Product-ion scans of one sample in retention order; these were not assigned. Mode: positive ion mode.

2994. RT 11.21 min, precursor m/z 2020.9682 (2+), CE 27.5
603.5353 114
604.5391 32
625.5191 637
626.5226 164
749.5124 547
750.5143 157
800.6222 43
808.5856 999
809.5887 321
810.5902 31
1594.1940 107
1595.1575 58
1596.1724 21

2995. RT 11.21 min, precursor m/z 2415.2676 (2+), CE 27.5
603.5354 111
604.5447 31
625.5190 475
626.5188 171
749.5121 552
750.5109 196
751.5237 41
800.6271 53
808.5856 999
809.5873 377
810.5900 70
1594.1969 137
1595.1799 95
1598.0542 32

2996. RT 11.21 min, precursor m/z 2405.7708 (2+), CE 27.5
603.5400 110
625.5176 585
626.5201 286
649.5210 170
650.5236 85
749.5128 594
750.5211 268
773.5161 174
808.5857 999
809.5890 630
810.5929 113
832.5930 224
833.5870 87
834.5958 84

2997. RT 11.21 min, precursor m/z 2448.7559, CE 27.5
175.9002 53
184.0734 80
198.0899 83
314.6186 78
367.9750 75
603.5364 208
625.5210 999
626.5265 220
749.5102 749
750.5170 230
808.5836 999
809.5915 327

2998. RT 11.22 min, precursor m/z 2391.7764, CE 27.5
184.0735 352
198.0895 269
284.2173 105
472.3225 103
603.5411 285
621.6397 130
625.5170 999
626.5270 353
645.6531 125
749.5139 834
750.5226 206
808.5829 835
809.5920 338
832.5946 153

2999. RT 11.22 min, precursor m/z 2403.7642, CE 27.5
184.0742 104
198.0894 108
410.0080 66
460.8623 62
603.5374 192
625.5184 999
626.5181 308
649.5223 133
749.5097 567
750.5181 253
808.5845 845
809.5959 283
810.5976 95
827.5692 73

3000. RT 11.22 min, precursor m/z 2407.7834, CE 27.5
184.0750 341
508.3786 247
603.5413 354
625.5196 999
626.5251 503
627.5354 239
649.5248 265
650.5189 245
651.5399 210
749.5176 605
750.5189 358
808.5920 944
809.5943 598
1731.2744 242

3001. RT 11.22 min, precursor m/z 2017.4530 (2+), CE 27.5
288.3600 51
318.0110 42
603.5381 129
625.5190 659
626.5226 236
628.0421 63
749.5112 685
750.5164 215
808.5845 999
809.5851 436
810.5944 84
1594.1714 81
1595.1898 69
2075.7114 69

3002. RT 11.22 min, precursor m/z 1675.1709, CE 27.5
125.0848 39
130.9905 41
146.9819 75
151.6480 48
184.0741 999
285.1388 50
337.8004 64
512.4642 71
542.2464 70

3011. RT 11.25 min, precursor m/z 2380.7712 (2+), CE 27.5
603.5363 127
604.5407 23
625.5187 633
626.5227 118
749.5120 571
750.5140 105
800.6178 51
808.5853 999
809.5878 229
1594.1814 97
1595.1826 43

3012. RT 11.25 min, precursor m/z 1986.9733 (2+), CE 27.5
465.2393 21
603.5361 145
604.5403 39
625.5186 685
626.5219 184
749.5118 576
750.5149 166
800.6179 31
808.5853 999
809.5885 320
810.5919 37
1594.1826 65
1595.1897 47

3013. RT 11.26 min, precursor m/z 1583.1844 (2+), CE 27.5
502.3305 163
506.3632 89
603.5361 213
604.5369 53
625.5186 733
626.5220 128
749.5122 639
750.5138 133
786.6033 386
787.6089 121
808.5852 999
809.5897 242
1190.8910 65
1572.1924 60

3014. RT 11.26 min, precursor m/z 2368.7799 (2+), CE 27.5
603.5392 87
625.5190 481
626.5243 158
627.5287 61
749.5133 463
750.5123 159
782.5756 59
786.6006 264
787.6074 73
808.5842 999
809.5891 359
1572.2001 96
1594.1882 136
1595.1896 89

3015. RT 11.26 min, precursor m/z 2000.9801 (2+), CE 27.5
603.5366 172
625.5191 793
626.5220 272
627.5292 94
649.5181 169
749.5117 611
750.5142 269
773.5115 124
808.5854 999
809.5887 528
810.5940 104
832.5869 159
833.5865 126
834.5986 98

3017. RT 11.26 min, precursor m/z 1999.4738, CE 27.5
146.9823 469
184.0742 62
198.0898 151
603.5328 242
625.5187 999
626.5222 212
649.5198 304
650.5289 81
749.5137 597
750.5181 78
773.5114 110
808.5853 665
809.5942 97
832.5933 153

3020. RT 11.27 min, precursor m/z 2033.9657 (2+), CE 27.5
437.2958 79
603.5374 175
625.5183 701
626.5250 177
649.5243 155
749.5096 688
750.5251 165
773.5157 134
808.5844 999
809.5920 277
810.5941 142
832.5916 206
1049.3311 89
1585.7983 89

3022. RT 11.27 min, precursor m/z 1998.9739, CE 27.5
146.9817 466
184.0741 212
427.8736 179
552.0273 143
603.5427 157
625.5176 999
649.5228 389
749.5074 619
773.5155 183
808.5862 589
832.5915 193
1178.5282 153
1301.0354 152
1510.0281 158

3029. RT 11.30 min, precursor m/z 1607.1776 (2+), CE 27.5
603.5386 227
625.5182 952
626.5230 336
627.5352 93
649.5178 396
650.5255 168
749.5126 735
750.5117 229
773.5164 173
774.5291 79
808.5861 999
809.5895 420
832.5883 280
833.5913 127

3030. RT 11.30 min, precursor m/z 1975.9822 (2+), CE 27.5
603.5349 124
625.5190 519
626.5204 141
749.5113 599
750.5150 190
786.6034 387
787.6068 106
800.6177 56
808.5853 999
809.5870 347
810.5927 60
1572.2080 69
1594.1953 75
1595.1750 58

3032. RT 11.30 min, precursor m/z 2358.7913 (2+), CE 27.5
600.3515 103
625.5203 183
626.5325 122
723.4963 113
749.5218 133
786.3566 109
786.6024 999
787.5974 126
808.5881 377
809.5922 145
1021.3651 115
1572.2092 240
3287.7429 138
3720.8513 154

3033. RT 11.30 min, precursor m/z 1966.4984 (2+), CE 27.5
421.9117 49
625.5208 74
749.5058 132
786.6019 999
787.6071 498
788.6200 64
800.6282 69
808.5830 179
809.5922 89
1460.7367 50
1572.1956 230
1573.2091 134
3597.0103 63
3716.0767 64

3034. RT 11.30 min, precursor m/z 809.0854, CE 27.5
67.0546 28
81.0703 33
86.0967 315
91.9478 48
91.9544 76
95.0859 45
109.1018 29
146.9822 999
184.0747 27
465.2388 35
603.5361 181
625.5183 492
626.5221 46
749.5131 112

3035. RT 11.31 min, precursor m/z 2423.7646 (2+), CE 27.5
395.1226 70
420.3202 77
571.4915 75
603.5397 154
625.5165 569
749.5095 555
750.5210 249
808.5853 999
809.5911 306
810.5977 144
942.2748 111

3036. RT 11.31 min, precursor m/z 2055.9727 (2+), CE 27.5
333.7724 37
603.5402 76
625.5175 568
626.5276 156
749.5139 499
750.5114 181
800.6154 49
808.5854 999
809.5887 331
810.5990 62
998.8945 42
1284.9619 50
1504.4882 46
1594.1881 115

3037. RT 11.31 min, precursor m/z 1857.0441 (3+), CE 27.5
514.6606 44
548.5566 45
603.5390 105
625.5184 525
626.5212 120
688.1180 46
749.5132 488
750.5206 180
800.6306 55
806.0916 53
808.5853 999
809.5876 370
810.6004 95
1594.1813 128

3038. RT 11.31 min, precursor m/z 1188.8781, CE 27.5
86.0970 212
91.9520 999
146.9819 619
257.7514 105
347.6542 105
385.1389 105
508.2168 157
599.5026 209
625.5194 466
626.5233 130
749.5148 166
808.5895 108
1031.8436 127
1095.6582 115

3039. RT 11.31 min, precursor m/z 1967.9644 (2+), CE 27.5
625.5183 846
626.5262 378
749.5135 796
750.5154 250
776.3681 117
786.6023 805
787.6160 515
788.6104 251
808.5840 999
809.5917 544
810.0533 120
810.5964 163
1223.0321 120
1573.2030 174

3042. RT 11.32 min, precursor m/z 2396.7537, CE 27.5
184.0739 319
329.0576 161
603.5384 363
604.5385 231
625.5187 999
626.5249 657
627.5294 187
749.5057 690
750.5181 430
808.5838 902
809.5938 516
973.3669 178
1267.9858 202
1783.2394 200

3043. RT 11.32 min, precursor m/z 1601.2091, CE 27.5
146.9817 87
184.0741 999
185.0773 98
223.8845 57
251.7502 63
273.1111 60
306.6378 81
464.0601 67
491.5257 65
506.3625 91
625.5167 107
626.5338 82
654.7264 77
1124.4727 115

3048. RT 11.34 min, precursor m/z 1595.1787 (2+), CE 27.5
465.2375 42
603.5370 209
604.5400 116
625.5189 965
626.5219 478
749.5121 745
750.5151 408
808.5855 999
809.5885 647
810.5905 26
1595.2017 44

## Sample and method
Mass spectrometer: Thermo Q Exactive Orbitrap
Run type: pooled QC
This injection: chromatography: Reversed phase; Thermo Acclaim C30 (150 x 2.1mm,3um); material: Blood (plasma)
Title: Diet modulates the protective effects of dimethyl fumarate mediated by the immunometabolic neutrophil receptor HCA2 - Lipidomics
